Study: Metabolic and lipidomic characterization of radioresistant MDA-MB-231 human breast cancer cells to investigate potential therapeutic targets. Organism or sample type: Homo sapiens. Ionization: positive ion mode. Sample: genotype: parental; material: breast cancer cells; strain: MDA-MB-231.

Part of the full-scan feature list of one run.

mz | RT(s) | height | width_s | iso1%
813.5 | 2 | 1.6e4 | 3 | -
671.8 | 3 | 1.7e4 | 2 | -
768.5 | 3 | 2.7e4 | 4 | -
784.1 | 3 | 2.0e4 | 1 | -
733.1 | 3 | 3.1e4 | 1 | -
944.3 | 3 | 2.0e4 | 1 | -
1040.6 | 3 | 1.8e4 | 3 | -
1084.4 | 3 | 1.8e4 | 4 | -
1042.6 | 3 | 1.7e4 | 1 | -
1043.1 | 3 | 2.3e4 | 1 | -
703.4 | 3 | 2.2e4 | 7 | -
686.3 | 3 | 1.8e4 | 2 | -
791.0 | 3 | 1.8e4 | 1 | -
1027.6 | 3 | 1.6e4 | 3 | -
770.5 | 3 | 1.6e4 | 5 | -
785.7 | 3 | 3.2e4 | 8 | -
609.8 | 3 | 2.8e4 | 4 | -
537.2 | 3 | 2.4e4 | 3 | -
806.7 | 3 | 1.9e4 | 2 | -
719.5 | 3 | 1.8e4 | 3 | -
814.2 | 3 | 1.7e4 | 3 | -
840.7 | 3 | 1.6e4 | 4 | -
745.0 | 3 | 1.6e4 | 1 | -
746.7 | 3 | 2.7e4 | 1 | -
808.6 | 3 | 2.7e4 | 3 | -
792.6 | 3 | 2.3e4 | 3 | -
796.5 | 3 | 2.2e4 | 5 | -
631.4 | 3 | 1.7e4 | 1 | -
676.2 | 3 | 1.6e4 | 3 | -
608.5 | 3 | 2.3e4 | 2 | -
748.6 | 4 | 2.1e4 | 4 | -
600.8 | 4 | 2.1e4 | 2 | -
799.2 | 4 | 1.9e4 | 1 | -
626.2 | 4 | 1.8e4 | 3 | -
759.9 | 4 | 3.1e4 | 2 | -
735.5 | 4 | 1.7e4 | 6 | -
744.5 | 4 | 1.6e4 | 7 | -
815.2 | 4 | 2.0e4 | 5 | -
733.4 | 4 | 3.1e4 | 5 | -
594.1 | 4 | 2.4e4 | 1 | -
718.5 | 4 | 2.0e4 | 4 | -
593.3 | 4 | 2.0e4 | 2 | -
796.9 | 4 | 1.7e4 | 4 | -
607.0 | 4 | 1.9e4 | 7 | -
615.1 | 4 | 1.9e4 | 4 | -
823.8 | 5 | 1.7e4 | 6 | -
748.6 | 5 | 1.8e4 | 1 | -
508.8 | 5 | 1.7e4 | 4 | -
774.6 | 5 | 1.8e4 | 1 | -
598.7 | 5 | 1.7e4 | 5 | -
720.0 | 5 | 2.5e4 | 1 | -
746.2 | 5 | 2.2e4 | 1 | -
703.1 | 5 | 1.6e4 | 4 | -
578.5 | 5 | 3.3e4 | 4 | -
706.5 | 5 | 1.8e4 | 4 | -
616.2 | 5 | 1.7e4 | 4 | -
806.2 | 5 | 1.7e4 | 7 | -
734.7 | 6 | 2.7e4 | 1 | -
808.5 | 6 | 2.0e4 | 2 | -
833.8 | 6 | 1.7e4 | 3 | -
594.1 | 6 | 2.2e4 | 3 | -
811.5 | 6 | 1.7e4 | 12 | -
613.0 | 6 | 2.0e4 | 6 | -
1036.7 | 6 | 1.7e4 | 6 | -
609.9 | 6 | 2.7e4 | 2 | -
762.8 | 6 | 1.7e4 | 1 | -
1044.0 | 6 | 1.6e4 | 4 | -
562.6 | 6 | 2.1e4 | 2 | -
782.4 | 7 | 3.1e4 | 4 | -
643.2 | 7 | 1.6e4 | 3 | -
565.1 | 7 | 1.9e4 | 4 | -
813.4 | 7 | 1.9e4 | 6 | -
808.9 | 7 | 1.9e4 | 3 | 79
1032.9 | 7 | 1.8e4 | 1 | -
794.2 | 7 | 2.2e4 | 2 | 62
616.1 | 7 | 1.9e4 | 5 | -
641.0 | 7 | 1.9e4 | 1 | -
671.0 | 7 | 1.8e4 | 3 | -
671.6 | 7 | 1.8e4 | 2 | -
642.0 | 7 | 1.7e4 | 6 | -
985.1 | 7 | 1.7e4 | 6 | -
730.8 | 7 | 1.7e4 | 1 | -
1168.1 | 7 | 1.7e4 | 6 | -
522.4 | 7 | 1.6e4 | 3 | -
704.7 | 7 | 1.9e4 | 2 | -
719.5 | 7 | 1.9e4 | 8 | -
719.8 | 7 | 1.8e4 | 1 | -
809.3 | 7 | 1.8e4 | 2 | -
1036.0 | 7 | 1.7e4 | 2 | -
639.3 | 7 | 1.7e4 | 1 | -
1056.6 | 7 | 1.7e4 | 1 | 91
828.4 | 7 | 1.6e4 | 2 | -
684.0 | 7 | 2.3e4 | 3 | 67
1036.3 | 7 | 2.1e4 | 2 | 89
563.9 | 7 | 1.8e4 | 4 | -
944.2 | 7 | 1.8e4 | 2 | 57
598.8 | 7 | 1.7e4 | 4 | -
1039.6 | 7 | 1.6e4 | 2 | -
985.3 | 7 | 2.1e4 | 3 | -
1008.9 | 7 | 2.1e4 | 1 | -
678.0 | 7 | 2.1e4 | 1 | -
596.3 | 7 | 2.0e4 | 3 | -
532.4 | 7 | 1.7e4 | 2 | -
816.5 | 7 | 2.7e4 | 3 | -
593.2 | 7 | 2.3e4 | 1 | -
747.5 | 7 | 2.1e4 | 3 | -
1035.9 | 7 | 2.0e4 | 3 | -
623.0 | 7 | 2.0e4 | 3 | -
625.5 | 7 | 1.9e4 | 4 | -
613.3 | 7 | 1.8e4 | 3 | -
645.0 | 7 | 1.8e4 | 1 | -
640.5 | 7 | 1.8e4 | 17 | -
706.5 | 7 | 2.7e4 | 3 | -
1041.3 | 7 | 1.7e4 | 8 | -
628.1 | 7 | 1.6e4 | 4 | -
596.0 | 8 | 2.7e4 | 12 | -
798.3 | 8 | 2.0e4 | 6 | -
783.2 | 8 | 1.9e4 | 3 | -
825.1 | 8 | 1.9e4 | 11 | 84
719.8 | 8 | 1.7e4 | 1 | -
762.5 | 8 | 3.2e4 | 7 | -
532.2 | 8 | 2.3e4 | 6 | -
735.5 | 8 | 2.1e4 | 6 | -
640.5 | 8 | 2.0e4 | 2 | -
537.2 | 8 | 1.8e4 | 2 | 55
744.7 | 8 | 1.7e4 | 2 | -
640.2 | 8 | 1.6e4 | 3 | -
593.8 | 8 | 3.0e4 | 3 | -
821.1 | 8 | 2.9e4 | 7 | -
799.6 | 8 | 2.8e4 | 6 | -
789.6 | 8 | 2.6e4 | 7 | -
810.9 | 8 | 1.9e4 | 3 | -
721.5 | 8 | 1.9e4 | 1 | -
625.7 | 8 | 1.8e4 | 4 | -
504.5 | 8 | 1.6e4 | 4 | -
835.2 | 8 | 1.6e4 | 1 | -
626.9 | 8 | 2.4e4 | 8 | -
718.4 | 8 | 2.2e4 | 1 | -
775.7 | 8 | 1.9e4 | 7 | -
607.2 | 8 | 1.6e4 | 6 | -
762.5 | 8 | 3.0e4 | 7 | 45
783.5 | 8 | 2.4e4 | 6 | -
792.4 | 8 | 2.3e4 | 5 | -
794.4 | 8 | 2.1e4 | 8 | -
686.5 | 8 | 1.9e4 | 2 | 66
625.9 | 8 | 1.9e4 | 4 | -
591.3 | 8 | 1.8e4 | 3 | -
835.2 | 8 | 1.7e4 | 7 | -
626.3 | 8 | 2.1e4 | 8 | -
986.8 | 8 | 2.0e4 | 2 | -
1072.1 | 8 | 1.9e4 | 1 | -
562.7 | 8 | 1.7e4 | 1 | -
1059.4 | 8 | 1.6e4 | 1 | -
895.6 | 8 | 3.5e4 | 4 | -
613.1 | 8 | 2.6e4 | 8 | -
585.2 | 8 | 2.4e4 | 5 | -
721.4 | 8 | 2.3e4 | 11 | 61
1038.2 | 8 | 2.2e4 | 3 | -
795.7 | 8 | 2.1e4 | 9 | -
614.9 | 8 | 2.0e4 | 8 | -
796.4 | 8 | 1.9e4 | 4 | -
831.7 | 8 | 1.9e4 | 3 | -
1071.5 | 8 | 1.6e4 | 7 | 96
1014.4 | 8 | 3.0e4 | 5 | -
775.1 | 8 | 2.7e4 | 1 | -
808.5 | 8 | 2.6e4 | 2 | -
680.0 | 8 | 1.7e4 | 5 | -
567.1 | 8 | 1.7e4 | 3 | -
759.7 | 9 | 2.8e4 | 5 | -
831.2 | 9 | 2.5e4 | 2 | -
770.5 | 9 | 2.1e4 | 7 | -
896.2 | 9 | 2.0e4 | 4 | -
1042.4 | 9 | 1.8e4 | 5 | -
718.5 | 9 | 2.7e4 | 4 | -
703.5 | 9 | 2.5e4 | 4 | -
772.6 | 9 | 2.0e4 | 10 | 61
843.0 | 9 | 1.6e4 | 2 | -
797.4 | 9 | 1.6e4 | 4 | -
609.3 | 9 | 2.7e4 | 4 | -
593.5 | 9 | 2.3e4 | 1 | -
832.8 | 9 | 2.1e4 | 3 | -
684.1 | 9 | 2.0e4 | 5 | -
1071.8 | 9 | 2.0e4 | 6 | -
577.3 | 9 | 1.8e4 | 3 | -
592.1 | 9 | 1.8e4 | 5 | -
809.4 | 9 | 2.5e4 | 8 | -
768.5 | 9 | 2.2e4 | 6 | -
606.8 | 9 | 2.1e4 | 3 | -
719.5 | 9 | 2.0e4 | 6 | -
835.4 | 9 | 1.9e4 | 4 | -
1168.6 | 9 | 1.8e4 | 3 | -
744.4 | 9 | 1.8e4 | 2 | -
734.8 | 9 | 2.7e4 | 2 | -
685.1 | 9 | 2.1e4 | 4 | -
772.4 | 9 | 1.7e4 | 2 | -
687.1 | 9 | 1.7e4 | 10 | -
782.6 | 9 | 3.4e4 | 7 | -
578.2 | 9 | 3.0e4 | 6 | -
746.9 | 9 | 2.6e4 | 1 | -
612.9 | 9 | 2.1e4 | 4 | -
809.7 | 9 | 2.1e4 | 6 | -
835.8 | 9 | 2.0e4 | 2 | -
616.8 | 9 | 2.0e4 | 10 | -
755.5 | 9 | 1.7e4 | 1 | -
613.4 | 9 | 1.7e4 | 2 | -
1036.4 | 9 | 1.7e4 | 2 | -
624.0 | 9 | 1.6e4 | 10 | -
733.1 | 9 | 2.3e4 | 3 | -
832.1 | 9 | 2.2e4 | 10 | -
806.4 | 9 | 1.9e4 | 3 | -
821.4 | 9 | 2.0e4 | 3 | -
1039.0 | 9 | 1.9e4 | 2 | 72
795.5 | 9 | 1.8e4 | 6 | -
718.1 | 9 | 1.7e4 | 1 | -
985.0 | 10 | 2.6e4 | 5 | -
748.4 | 10 | 2.4e4 | 9 | -
776.1 | 10 | 1.9e4 | 5 | -
896.6 | 10 | 1.8e4 | 1 | -
918.2 | 10 | 1.6e4 | 6 | -
703.6 | 10 | 2.2e4 | 2 | -
790.6 | 10 | 1.9e4 | 8 | -
797.4 | 10 | 1.7e4 | 1 | -
943.9 | 10 | 1.7e4 | 2 | -
508.7 | 10 | 2.7e4 | 6 | -
781.6 | 10 | 2.2e4 | 1 | -
811.7 | 10 | 1.9e4 | 2 | -
1072.9 | 10 | 1.7e4 | 2 | -
776.1 | 10 | 2.4e4 | 4 | -
720.9 | 10 | 2.4e4 | 2 | -
606.7 | 10 | 1.8e4 | 2 | -
731.5 | 10 | 1.7e4 | 3 | -
820.5 | 10 | 3.1e4 | 4 | -
592.9 | 10 | 3.0e4 | 5 | -
757.9 | 10 | 2.1e4 | 4 | -
747.5 | 10 | 2.0e4 | 10 | -
596.2 | 10 | 1.9e4 | 1 | -
1169.4 | 10 | 1.8e4 | 5 | 82
762.4 | 10 | 2.9e4 | 11 | -
808.5 | 10 | 2.4e4 | 5 | -
704.4 | 10 | 2.2e4 | 5 | -
797.1 | 10 | 1.8e4 | 3 | -
840.9 | 10 | 1.7e4 | 2 | -
1156.2 | 10 | 1.7e4 | 1 | -
1169.8 | 10 | 1.7e4 | 4 | 82
616.8 | 10 | 1.6e4 | 9 | -
606.4 | 10 | 1.6e4 | 3 | -
782.8 | 10 | 2.4e4 | 2 | -
792.8 | 10 | 2.0e4 | 2 | -
748.0 | 10 | 2.0e4 | 3 | -
812.5 | 10 | 2.0e4 | 11 | -
504.7 | 10 | 1.8e4 | 4 | -
616.2 | 10 | 1.8e4 | 5 | -
735.6 | 10 | 1.8e4 | 4 | -
721.6 | 10 | 1.7e4 | 4 | 59
480.6 | 10 | 1.6e4 | 4 | -
758.4 | 11 | 3.5e4 | 4 | -
624.9 | 11 | 3.2e4 | 6 | -
612.1 | 11 | 2.8e4 | 6 | -
564.2 | 11 | 2.1e4 | 6 | -
685.2 | 11 | 2.1e4 | 5 | 63
813.6 | 11 | 2.0e4 | 1 | -
576.0 | 11 | 2.0e4 | 6 | -
693.3 | 11 | 1.7e4 | 2 | -
750.5 | 11 | 1.6e4 | 3 | -
1035.9 | 11 | 2.4e4 | 6 | -
812.4 | 11 | 2.0e4 | 9 | -
814.3 | 11 | 1.9e4 | 4 | -
797.5 | 11 | 1.9e4 | 9 | -
1058.8 | 11 | 1.8e4 | 1 | -
1009.0 | 11 | 3.4e4 | 2 | -
784.2 | 11 | 2.8e4 | 3 | -
1039.3 | 11 | 2.0e4 | 6 | -
1031.8 | 11 | 1.9e4 | 2 | 88
984.5 | 11 | 1.9e4 | 2 | -
596.9 | 11 | 1.7e4 | 5 | -
768.5 | 11 | 2.8e4 | 4 | -
810.5 | 11 | 2.7e4 | 11 | -
746.8 | 11 | 2.3e4 | 2 | -
598.4 | 11 | 1.8e4 | 1 | -
813.9 | 11 | 1.6e4 | 4 | -
762.1 | 11 | 3.2e4 | 2 | 39
783.5 | 11 | 2.2e4 | 4 | -
640.7 | 11 | 1.9e4 | 3 | -
1035.6 | 11 | 1.8e4 | 2 | -
894.8 | 11 | 1.8e4 | 7 | -
836.3 | 11 | 1.6e4 | 8 | -
595.4 | 11 | 3.1e4 | 3 | -
799.8 | 11 | 3.0e4 | 6 | -
704.5 | 11 | 2.6e4 | 7 | -
615.0 | 11 | 2.2e4 | 9 | -
1037.3 | 11 | 1.9e4 | 6 | -
677.2 | 11 | 1.8e4 | 7 | -
566.9 | 11 | 1.6e4 | 1 | -
846.4 | 11 | 1.6e4 | 3 | -
821.7 | 11 | 2.1e4 | 4 | -
564.5 | 11 | 2.1e4 | 1 | -
730.5 | 11 | 1.6e4 | 6 | -
550.8 | 11 | 1.6e4 | 1 | -
759.2 | 11 | 3.2e4 | 8 | -
706.5 | 11 | 2.9e4 | 4 | -
703.3 | 11 | 2.2e4 | 2 | -
577.9 | 11 | 2.0e4 | 1 | -
590.7 | 11 | 1.8e4 | 6 | -
791.1 | 11 | 1.8e4 | 4 | -
578.4 | 11 | 3.3e4 | 1 | 59
608.8 | 11 | 3.2e4 | 5 | -
1014.4 | 11 | 2.9e4 | 3 | -
718.5 | 11 | 2.7e4 | 4 | -
593.8 | 11 | 2.3e4 | 9 | -
641.1 | 11 | 2.1e4 | 6 | -
826.0 | 11 | 2.0e4 | 8 | -
793.4 | 11 | 2.0e4 | 5 | -
685.7 | 11 | 2.0e4 | 2 | -
780.6 | 11 | 1.9e4 | 4 | -
1072.1 | 11 | 1.7e4 | 2 | -
642.1 | 11 | 1.7e4 | 3 | -
610.0 | 12 | 2.9e4 | 5 | -
703.4 | 12 | 2.3e4 | 6 | -
837.2 | 12 | 1.9e4 | 5 | 53
896.8 | 12 | 1.9e4 | 2 | -
744.5 | 12 | 1.9e4 | 2 | -
704.8 | 12 | 1.8e4 | 3 | -
825.6 | 12 | 1.6e4 | 2 | -
836.3 | 12 | 1.6e4 | 8 | -
848.8 | 12 | 1.6e4 | 2 | -
639.0 | 12 | 1.6e4 | 1 | -
1168.3 | 12 | 2.4e4 | 8 | 77
1037.6 | 12 | 2.1e4 | 3 | -
806.1 | 12 | 2.1e4 | 6 | -
480.7 | 12 | 2.0e4 | 4 | -
671.2 | 12 | 1.9e4 | 4 | -
772.8 | 12 | 1.8e4 | 2 | -
707.4 | 12 | 1.6e4 | 8 | -
577.2 | 12 | 2.1e4 | 3 | -
810.3 | 12 | 1.9e4 | 5 | -
797.9 | 12 | 1.7e4 | 7 | -
806.0 | 12 | 1.6e4 | 3 | -
630.7 | 12 | 1.6e4 | 3 | -
775.0 | 12 | 2.6e4 | 3 | -
986.4 | 12 | 2.3e4 | 8 | -
814.8 | 12 | 2.2e4 | 3 | -
720.2 | 12 | 3.2e4 | 3 | -
833.4 | 12 | 2.4e4 | 3 | -
633.4 | 12 | 2.0e4 | 1 | -
676.2 | 12 | 1.9e4 | 9 | -
1065.7 | 12 | 1.8e4 | 1 | -
688.0 | 12 | 1.8e4 | 6 | -
537.0 | 12 | 1.7e4 | 5 | -
1054.9 | 12 | 1.6e4 | 3 | 79
586.0 | 12 | 1.6e4 | 2 | -
817.1 | 12 | 2.8e4 | 12 | -
789.8 | 12 | 2.7e4 | 6 | -
834.8 | 12 | 2.2e4 | 7 | -
632.8 | 12 | 1.9e4 | 1 | -
811.4 | 12 | 1.9e4 | 2 | -
685.1 | 12 | 1.8e4 | 3 | -
835.1 | 12 | 1.7e4 | 3 | -
745.9 | 12 | 1.7e4 | 4 | -
641.5 | 12 | 2.1e4 | 2 | -
1033.0 | 12 | 1.8e4 | 4 | -
1170.3 | 12 | 1.7e4 | 2 | -
574.7 | 12 | 1.6e4 | 2 | -
808.0 | 12 | 2.6e4 | 1 | -
744.5 | 12 | 2.4e4 | 3 | -
592.5 | 12 | 2.4e4 | 3 | -
824.4 | 12 | 2.3e4 | 3 | -
805.6 | 12 | 2.1e4 | 4 | -
836.4 | 12 | 1.9e4 | 6 | -
629.7 | 12 | 1.7e4 | 1 | -
793.6 | 12 | 1.7e4 | 2 | -
1015.3 | 13 | 2.0e4 | 3 | -
795.3 | 13 | 2.0e4 | 9 | -
1108.7 | 13 | 1.8e4 | 1 | -
1009.0 | 13 | 3.1e4 | 6 | -
776.7 | 13 | 1.9e4 | 12 | -
776.3 | 13 | 1.8e4 | 20 | -
719.0 | 13 | 1.7e4 | 2 | -
1033.4 | 13 | 3.3e4 | 1 | -
792.4 | 13 | 2.0e4 | 10 | -
825.4 | 13 | 1.9e4 | 8 | -
773.2 | 13 | 1.9e4 | 6 | -
677.0 | 13 | 1.8e4 | 7 | -
722.4 | 13 | 1.8e4 | 1 | -
686.1 | 13 | 1.8e4 | 6 | -
522.4 | 13 | 1.6e4 | 1 | -
895.6 | 13 | 2.5e4 | 7 | -
684.2 | 13 | 2.1e4 | 6 | -
1035.4 | 13 | 2.0e4 | 2 | -
718.7 | 13 | 2.0e4 | 3 | -
614.3 | 13 | 2.0e4 | 10 | -
623.2 | 13 | 1.8e4 | 2 | -
631.1 | 13 | 1.8e4 | 10 | -
798.7 | 13 | 1.7e4 | 1 | -
532.2 | 13 | 2.7e4 | 5 | -
794.5 | 13 | 2.4e4 | 2 | -
592.1 | 13 | 2.2e4 | 3 | -
815.2 | 13 | 2.0e4 | 1 | -
907.1 | 13 | 2.0e4 | 1 | 48
811.7 | 13 | 1.8e4 | 8 | -
1039.0 | 13 | 1.7e4 | 3 | 82
